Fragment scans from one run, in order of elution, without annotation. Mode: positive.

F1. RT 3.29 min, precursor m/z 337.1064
83.041 (1)
94.062 (1)
112.992 (1)
114.088 (2)
125.093 (1)
126.070 (2)
131.103 (2)
138.068 (1)
151.109 (1)
164.140 (2)
179.118 (3)
195.097 (1)
207.111 (4)
236.160 (1)
241.033 (1)
246.005 (2)
273.184 (1)
274.119 (1)
275.118 (1)
281.141 (2)
281.177 (1)
282.196 (1)
286.178 (1)
289.153 (1)
289.212 (1)
292.679 (2)
295.041 (1)
303.163 (2)
306.176 (2)
310.212 (2)
318.161 (1)
321.217 (2)
335.181 (18)
335.211 (5)
335.271 (2)
337.104 (100)

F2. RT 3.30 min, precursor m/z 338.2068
84.074 (6)
95.077 (4)
109.093 (5)
113.054 (4)
126.091 (4)
131.082 (3)
167.116 (5)
179.118 (22)
183.145 (6)
207.109 (20)
208.100 (4)
208.112 (6)
213.053 (5)
213.128 (5)
221.163 (4)
227.022 (3)
233.078 (6)
239.142 (5)
254.030 (8)
284.115 (5)
292.199 (4)
293.091 (5)
295.051 (5)
303.157 (4)
307.230 (5)
310.119 (5)
312.051 (4)
314.175 (7)
319.193 (8)
320.146 (5)
321.162 (5)
323.194 (7)
336.120 (3)
336.176 (4)
336.226 (6)
338.206 (100)

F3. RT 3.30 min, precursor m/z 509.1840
90.974 (10)
121.061 (9)
150.073 (9)
165.091 (10)
180.055 (10)
180.099 (15)
198.058 (11)
199.140 (8)
238.175 (10)
259.144 (51)
260.141 (18)
263.200 (10)
264.109 (10)
264.161 (10)
299.142 (14)
300.143 (10)
303.119 (100)
304.119 (17)
329.095 (9)
355.131 (10)
364.671 (10)
393.282 (9)
417.197 (9)
429.745 (10)
439.488 (9)
445.182 (9)
446.684 (10)
454.184 (11)
463.196 (17)
471.060 (9)
471.288 (10)
506.210 (14)
507.196 (11)
507.241 (12)
507.319 (26)
509.187 (72)

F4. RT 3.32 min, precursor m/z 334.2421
102.087 (9)
123.110 (5)
132.100 (5)
149.035 (9)
149.057 (100)
150.059 (37)
159.057 (7)
165.087 (5)
166.089 (5)
171.143 (7)
184.168 (70)
185.172 (5)
186.143 (6)
191.063 (5)
197.011 (6)
203.174 (9)
208.117 (10)
214.071 (6)
222.969 (6)
255.114 (6)
256.156 (7)
257.161 (5)
261.107 (5)
261.177 (8)
286.909 (6)
288.146 (6)
290.759 (5)
295.094 (6)
297.245 (5)
301.152 (7)
317.097 (4)
319.291 (6)
326.149 (7)
332.148 (5)
332.255 (10)

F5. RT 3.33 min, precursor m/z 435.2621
132.076 (8)
146.016 (11)
151.119 (29)
161.129 (12)
180.109 (10)
181.081 (9)
191.071 (11)
193.112 (8)
205.159 (9)
207.111 (100)
211.078 (9)
229.151 (40)
234.087 (9)
245.141 (12)
246.179 (8)
255.155 (10)
261.122 (11)
263.081 (8)
274.098 (8)
285.039 (11)
307.156 (8)
312.676 (9)
318.161 (9)
327.080 (10)
357.201 (9)
363.652 (8)
378.181 (11)
387.137 (10)
399.108 (12)
401.257 (11)
415.291 (12)
418.084 (11)
422.282 (13)
433.242 (12)
433.270 (13)
433.699 (14)

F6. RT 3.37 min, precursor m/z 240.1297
105.029 (19)
163.072 (100)
164.076 (10)

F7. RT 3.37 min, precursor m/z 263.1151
261.109 (100)
263.114 (31)

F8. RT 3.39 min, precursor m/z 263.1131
261.108 (100)
263.115 (32)

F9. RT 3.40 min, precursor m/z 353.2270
119.081 (6)
125.058 (5)
141.092 (7)
146.047 (4)
147.120 (6)
149.132 (5)
151.096 (5)
166.089 (5)
177.088 (4)
177.126 (4)
179.064 (4)
184.120 (5)
196.129 (6)
211.129 (7)
223.092 (5)
225.111 (6)
229.045 (4)
233.154 (4)
238.146 (6)
240.131 (7)
248.113 (8)
257.305 (9)
267.076 (5)
292.157 (4)
303.131 (5)
307.207 (5)
313.094 (6)
313.297 (4)
316.237 (4)
321.141 (7)
331.055 (5)
335.185 (5)
341.028 (6)
345.663 (5)
351.214 (8)
353.231 (100)

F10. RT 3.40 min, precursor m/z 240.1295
105.029 (23)
117.086 (5)
163.073 (100)
164.076 (10)

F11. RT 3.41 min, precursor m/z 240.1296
105.029 (19)
117.087 (12)
163.073 (100)
164.076 (10)

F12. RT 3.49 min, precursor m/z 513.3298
139.083 (3)
176.102 (4)
181.136 (4)
202.058 (4)
240.232 (100)
241.237 (21)
274.106 (19)
278.153 (4)
291.145 (3)
293.134 (4)
309.122 (3)
310.242 (4)
330.083 (4)
338.166 (3)
359.323 (4)
442.690 (4)
459.306 (3)
493.362 (3)
498.170 (4)
511.211 (4)
511.252 (9)
513.333 (83)

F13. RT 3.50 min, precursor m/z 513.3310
156.120 (3)
163.071 (3)
215.125 (3)
223.167 (5)
240.232 (73)
241.233 (17)
256.113 (3)
274.082 (4)
274.106 (9)
288.102 (3)
299.229 (4)
308.135 (3)
317.236 (3)
318.173 (3)
329.113 (3)
352.163 (4)
354.100 (3)
359.326 (21)
360.035 (3)
372.137 (3)
387.231 (4)
409.255 (3)
430.154 (3)
433.319 (3)
452.238 (4)
459.005 (3)
459.298 (5)
479.220 (3)
510.249 (6)
510.307 (4)
510.356 (4)
511.216 (5)
511.244 (9)
511.293 (6)
511.342 (4)
513.326 (100)

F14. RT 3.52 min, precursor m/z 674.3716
149.072 (10)
178.996 (8)
179.095 (9)
214.140 (23)
236.112 (13)
253.131 (12)
254.128 (9)
287.135 (8)
315.125 (8)
318.854 (9)
333.142 (9)
365.134 (16)
382.281 (8)
387.160 (12)
387.217 (8)
395.078 (10)
428.470 (10)
441.272 (10)
457.044 (8)
476.691 (8)
491.335 (9)
504.285 (13)
527.202 (8)
534.269 (9)
540.738 (10)
550.760 (8)
563.696 (9)
585.091 (8)
586.529 (13)
596.213 (9)
601.629 (8)
603.748 (8)
642.652 (11)
645.302 (11)
652.805 (8)
674.367 (100)

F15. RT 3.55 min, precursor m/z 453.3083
121.096 (5)
123.071 (4)
147.042 (5)
161.092 (6)
183.099 (4)
209.125 (9)
214.087 (14)
240.233 (100)
241.176 (5)
241.228 (9)
267.175 (5)
271.125 (5)
272.151 (4)
279.214 (5)
283.165 (5)
287.077 (5)
298.120 (6)
307.094 (4)
333.240 (5)
334.198 (4)
354.149 (4)
397.311 (10)
402.347 (5)
404.186 (4)
415.157 (4)
415.325 (4)
419.280 (5)
432.285 (4)
442.781 (5)
446.703 (4)
451.061 (8)
451.208 (6)
451.265 (18)
451.306 (7)
451.347 (5)
453.310 (81)

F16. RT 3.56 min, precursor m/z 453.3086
97.058 (5)
97.097 (5)
133.064 (6)
160.130 (5)
166.080 (6)
214.085 (7)
240.229 (84)
241.134 (5)
241.235 (24)
244.141 (5)
250.189 (6)
285.012 (5)
289.217 (5)
290.143 (7)
293.154 (6)
303.171 (6)
327.139 (5)
337.235 (5)
340.214 (5)
351.210 (5)
374.125 (5)
374.187 (5)
377.220 (5)
388.690 (6)
390.203 (5)
415.294 (6)
421.040 (5)
433.341 (6)
434.303 (5)
435.332 (6)
437.149 (8)
451.107 (6)
451.227 (5)
451.264 (38)
451.345 (6)
453.310 (100)

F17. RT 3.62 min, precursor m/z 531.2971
119.090 (3)
149.131 (4)
152.096 (3)
170.104 (4)
175.065 (3)
180.097 (3)
183.170 (3)
207.203 (3)
240.231 (100)
246.976 (3)
261.104 (4)
273.144 (4)
291.124 (4)
292.067 (6)
292.164 (3)
308.163 (5)
312.840 (3)
321.143 (3)
322.110 (4)
337.100 (4)
359.329 (4)
414.217 (3)
434.300 (4)
440.119 (4)
446.161 (3)
449.231 (4)
457.132 (3)
464.277 (4)
476.734 (4)
478.851 (3)
504.319 (3)
506.168 (4)
515.263 (3)
529.255 (7)
529.371 (4)
531.297 (62)

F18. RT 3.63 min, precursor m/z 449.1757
90.049 (5)
101.063 (8)
107.067 (5)
133.099 (7)
149.056 (7)
173.094 (5)
175.145 (4)
178.996 (5)
183.094 (4)
191.080 (5)
194.154 (4)
227.111 (4)
233.138 (5)
251.100 (5)
271.098 (5)
279.188 (5)
303.101 (5)
303.155 (6)
309.263 (6)
317.046 (5)
322.669 (5)
323.151 (4)
333.091 (9)
349.289 (5)
357.116 (7)
394.289 (6)
405.186 (4)
428.780 (5)
429.299 (7)
432.184 (5)
440.749 (6)
442.688 (5)
446.285 (6)
447.200 (5)
447.231 (11)
449.174 (100)

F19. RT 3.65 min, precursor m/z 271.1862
91.048 (3)
109.096 (5)
147.117 (4)
161.131 (6)
164.118 (3)
165.055 (5)
215.119 (8)
226.094 (6)
233.085 (5)
237.190 (6)
243.105 (4)
251.200 (3)
255.161 (12)
261.103 (4)
263.110 (5)
269.237 (3)
271.185 (100)

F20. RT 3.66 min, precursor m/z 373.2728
85.063 (8)
123.078 (6)
129.101 (6)
138.976 (9)
143.077 (6)
145.099 (6)
149.058 (11)
151.110 (6)
157.062 (6)
157.097 (7)
159.116 (6)
163.144 (9)
167.103 (6)
171.117 (6)
177.122 (6)
185.127 (8)
199.147 (8)
229.162 (6)
232.897 (7)
245.157 (11)
245.196 (7)
259.189 (6)
260.163 (6)
280.118 (7)
295.166 (7)
307.193 (6)
310.032 (7)
323.186 (7)
338.998 (8)
349.161 (7)
354.269 (7)
354.674 (6)
355.260 (58)
356.260 (20)
357.268 (10)
373.277 (100)

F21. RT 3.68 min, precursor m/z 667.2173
184.087 (3)
184.142 (4)
202.124 (3)
247.152 (4)
252.119 (5)
271.158 (3)
307.169 (4)
337.104 (76)
338.112 (12)
353.100 (100)
354.108 (15)
357.103 (4)
379.707 (4)
382.035 (3)
409.235 (4)
427.138 (3)
431.175 (4)
433.228 (3)
462.174 (3)
470.310 (3)
480.305 (3)
481.265 (4)
531.286 (4)
533.173 (3)
553.016 (3)
558.999 (4)
577.302 (4)
585.912 (5)
593.103 (3)
605.227 (3)
622.986 (3)
629.484 (4)
647.778 (4)
648.803 (4)
653.354 (3)
665.306 (4)

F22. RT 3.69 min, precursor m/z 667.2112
145.081 (11)
201.129 (8)
227.054 (10)
257.157 (8)
275.109 (7)
278.114 (7)
308.142 (11)
330.676 (8)
337.111 (34)
338.112 (31)
351.123 (8)
353.101 (100)
353.191 (17)
354.104 (33)
355.113 (12)
356.158 (8)
367.155 (8)
368.873 (8)
373.169 (8)
400.091 (10)
412.218 (8)
430.766 (9)
487.192 (8)
491.690 (8)
556.774 (8)
563.034 (7)
587.195 (8)
589.408 (7)
601.655 (10)
618.278 (12)
637.028 (8)
645.353 (7)
648.297 (13)
660.215 (11)
664.851 (9)
665.421 (26)

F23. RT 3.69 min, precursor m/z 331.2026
85.056 (4)
113.054 (3)
121.025 (11)
124.116 (4)
149.057 (100)
150.096 (4)
152.099 (5)
165.049 (22)
186.116 (6)
189.098 (5)
194.124 (4)
204.048 (4)
207.147 (4)
210.080 (4)
211.056 (6)
212.196 (6)
218.118 (6)
229.132 (4)
232.095 (5)
233.123 (5)
239.943 (4)
240.081 (4)
252.908 (4)
269.110 (6)
271.176 (21)
272.183 (4)
276.114 (4)
276.162 (5)
277.212 (7)
283.109 (4)
296.183 (8)
297.251 (6)
298.080 (4)
303.072 (4)
318.653 (4)
331.199 (56)

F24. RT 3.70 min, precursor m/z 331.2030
84.960 (5)
107.079 (5)
123.002 (6)
124.085 (6)
143.106 (6)
149.056 (100)
150.060 (13)
151.062 (5)
151.097 (4)
159.101 (6)
189.137 (4)
192.140 (6)
193.088 (5)
201.102 (4)
201.140 (4)
208.129 (6)
209.061 (5)
209.152 (7)
212.196 (6)
213.156 (4)
218.078 (5)
222.061 (7)
229.133 (7)
239.075 (5)
239.123 (5)
244.104 (5)
250.165 (7)
271.187 (13)
272.186 (7)
278.095 (4)
279.222 (5)
296.168 (4)
313.156 (5)
315.984 (5)
316.168 (5)
331.201 (23)

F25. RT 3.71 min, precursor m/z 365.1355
105.062 (6)
123.080 (7)
139.103 (6)
169.035 (8)
185.130 (6)
192.137 (5)
193.169 (5)
197.012 (4)
220.064 (3)
235.063 (4)
246.129 (7)
256.015 (7)
263.160 (6)
265.986 (5)
275.076 (9)
282.167 (5)
285.063 (4)
289.166 (5)
292.081 (5)
295.858 (4)
311.008 (7)
325.255 (4)
329.193 (6)
335.096 (4)
338.148 (4)
340.140 (7)
344.984 (5)
345.277 (3)
363.191 (7)
363.245 (7)
363.294 (4)
365.134 (100)

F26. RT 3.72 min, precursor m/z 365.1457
123.038 (100)
124.045 (53)
153.131 (53)
159.072 (38)
180.102 (49)
181.094 (69)
187.145 (56)
193.138 (40)
195.118 (53)
196.106 (49)
203.872 (42)
237.070 (47)
248.066 (42)
253.195 (36)
264.153 (40)
277.201 (44)
301.012 (67)
305.082 (36)
318.110 (42)
324.215 (64)
331.167 (56)
335.224 (36)
345.169 (53)
347.197 (49)
347.233 (49)
348.244 (64)
363.024 (44)
363.220 (98)
363.327 (71)

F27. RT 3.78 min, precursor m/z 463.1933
129.049 (3)
143.104 (3)
169.085 (3)
175.081 (3)
189.159 (3)
205.129 (3)
211.118 (3)
236.129 (3)
268.191 (3)
269.142 (4)
271.151 (3)
273.085 (3)
281.135 (3)
287.089 (3)
287.205 (2)
289.968 (3)
303.182 (3)
307.121 (3)
314.129 (5)
327.232 (3)
338.116 (3)
342.222 (3)
347.109 (8)
353.220 (4)
354.914 (3)
356.134 (3)
362.024 (3)
375.167 (3)
375.303 (3)
385.183 (3)
389.221 (3)
390.316 (3)
403.761 (4)
461.214 (4)
461.292 (6)
463.193 (100)

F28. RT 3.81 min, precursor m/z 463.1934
123.114 (5)
125.093 (4)
129.051 (5)
142.072 (6)
165.084 (5)
181.013 (6)
191.098 (6)
194.158 (4)
226.097 (6)
239.113 (6)
243.078 (4)
253.107 (4)
261.087 (4)
271.932 (6)
278.176 (4)
286.186 (6)
287.192 (4)
293.224 (5)
301.262 (4)
307.664 (5)
309.071 (5)
341.162 (5)
359.109 (5)
374.067 (5)
377.169 (6)
381.276 (5)
387.805 (6)
408.707 (5)
417.143 (5)
423.046 (6)
423.157 (5)
450.320 (5)
460.300 (8)
460.351 (6)
461.289 (7)
463.194 (100)

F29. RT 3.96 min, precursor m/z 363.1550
125.053 (17)
136.917 (7)
140.893 (6)
153.053 (7)
164.082 (6)
173.087 (7)
183.101 (8)
184.131 (8)
193.126 (11)
219.005 (10)
229.165 (8)
234.966 (6)
237.166 (9)
240.235 (6)
243.101 (7)
251.030 (100)
251.997 (6)
253.029 (9)
262.149 (12)
281.183 (8)
303.120 (10)
307.019 (7)
307.070 (8)
307.113 (12)
312.958 (7)
317.043 (9)
321.137 (7)
323.087 (8)
328.079 (8)
334.122 (6)
343.189 (6)
352.166 (6)
361.156 (12)
361.234 (16)
361.328 (5)
363.157 (12)

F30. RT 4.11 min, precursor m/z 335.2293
83.044 (44)
105.030 (54)
112.069 (47)
137.130 (32)
149.053 (39)
150.061 (40)
165.122 (37)
167.138 (30)
189.082 (63)
203.105 (32)
219.111 (37)
231.094 (56)
235.130 (46)
268.191 (30)
301.064 (33)
313.164 (47)
327.161 (68)
333.201 (100)
333.229 (35)

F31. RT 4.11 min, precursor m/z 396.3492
105.069 (13)
123.047 (7)
133.082 (7)
135.044 (12)
151.107 (7)
160.989 (9)
175.141 (7)
181.095 (7)
187.143 (10)
207.152 (13)
216.089 (12)
221.140 (7)
231.175 (10)
243.142 (8)
249.183 (7)
251.280 (13)
257.222 (7)
278.136 (7)
280.130 (6)
281.122 (6)
298.092 (7)
310.149 (8)
324.289 (6)
329.262 (7)
335.260 (9)
339.266 (12)
352.214 (7)
357.279 (31)
358.271 (13)
376.995 (16)
378.231 (7)
379.325 (8)
390.724 (10)
394.273 (7)
394.342 (6)
396.348 (100)

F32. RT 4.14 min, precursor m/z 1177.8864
215.177 (4)
339.274 (4)
357.278 (100)
358.283 (19)
359.289 (6)
373.278 (5)
375.288 (16)
376.289 (6)
752.061 (4)
767.581 (10)
783.579 (11)
784.574 (9)
785.593 (83)
786.593 (37)
787.596 (13)
990.960 (3)
1080.523 (5)

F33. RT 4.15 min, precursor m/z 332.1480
105.029 (5)
149.057 (100)
150.060 (12)

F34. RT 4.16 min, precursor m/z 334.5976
105.030 (13)
149.057 (100)
150.061 (38)
179.001 (3)
197.010 (4)
215.022 (3)
285.060 (3)

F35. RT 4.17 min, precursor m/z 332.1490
105.029 (4)
149.057 (100)
150.060 (10)

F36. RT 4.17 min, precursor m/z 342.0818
105.029 (86)
105.065 (3)
106.032 (7)
149.058 (100)
150.059 (4)
163.073 (6)
182.971 (5)
194.976 (3)
196.951 (6)
212.984 (11)
220.988 (7)
238.999 (13)
257.009 (5)
265.015 (28)
281.026 (8)
283.024 (72)
284.027 (10)
285.017 (4)
285.039 (5)
340.112 (13)
342.085 (10)

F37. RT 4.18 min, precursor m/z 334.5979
105.030 (17)
149.057 (100)
150.060 (35)
151.064 (5)
178.996 (4)
197.011 (5)
267.052 (4)
285.064 (3)

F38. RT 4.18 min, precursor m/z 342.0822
81.066 (4)
105.029 (85)
106.035 (6)
121.098 (4)
125.090 (5)
148.895 (4)
149.056 (100)
150.057 (10)
151.056 (5)
163.073 (23)
182.982 (4)
199.068 (4)
203.123 (5)
212.982 (11)
220.988 (10)
226.992 (5)
238.997 (16)
240.000 (6)
255.992 (5)
260.022 (4)
263.021 (5)
265.017 (9)
267.012 (6)
277.245 (5)
281.029 (10)
282.017 (5)
283.025 (90)
284.029 (15)
285.033 (12)
285.250 (4)
306.204 (4)
317.006 (4)
335.176 (6)
340.110 (18)
340.251 (15)
342.078 (28)

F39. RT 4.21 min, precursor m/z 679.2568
155.104 (6)
171.098 (5)
185.093 (5)
207.099 (5)
238.168 (5)
243.088 (6)
263.231 (5)
265.203 (5)
318.224 (5)
337.109 (71)
338.107 (17)
338.146 (6)
352.181 (5)
363.244 (5)
364.136 (5)
365.137 (100)
366.133 (17)
379.239 (5)
381.261 (5)
386.260 (5)
399.219 (5)
399.743 (10)
427.066 (5)
429.278 (6)
480.694 (7)
485.112 (7)
506.146 (5)
518.898 (7)
537.235 (7)
547.272 (7)
550.938 (5)
597.353 (7)
676.424 (9)
677.378 (10)
677.415 (6)
677.452 (6)

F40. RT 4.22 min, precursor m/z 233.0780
81.029 (8)
135.010 (5)
147.075 (8)
168.947 (6)
197.008 (11)
200.094 (5)
201.114 (11)
233.076 (100)

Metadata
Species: Homo sapiens
Mass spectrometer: maXis
Sample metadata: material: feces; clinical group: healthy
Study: DrugMetabolism
Keywords: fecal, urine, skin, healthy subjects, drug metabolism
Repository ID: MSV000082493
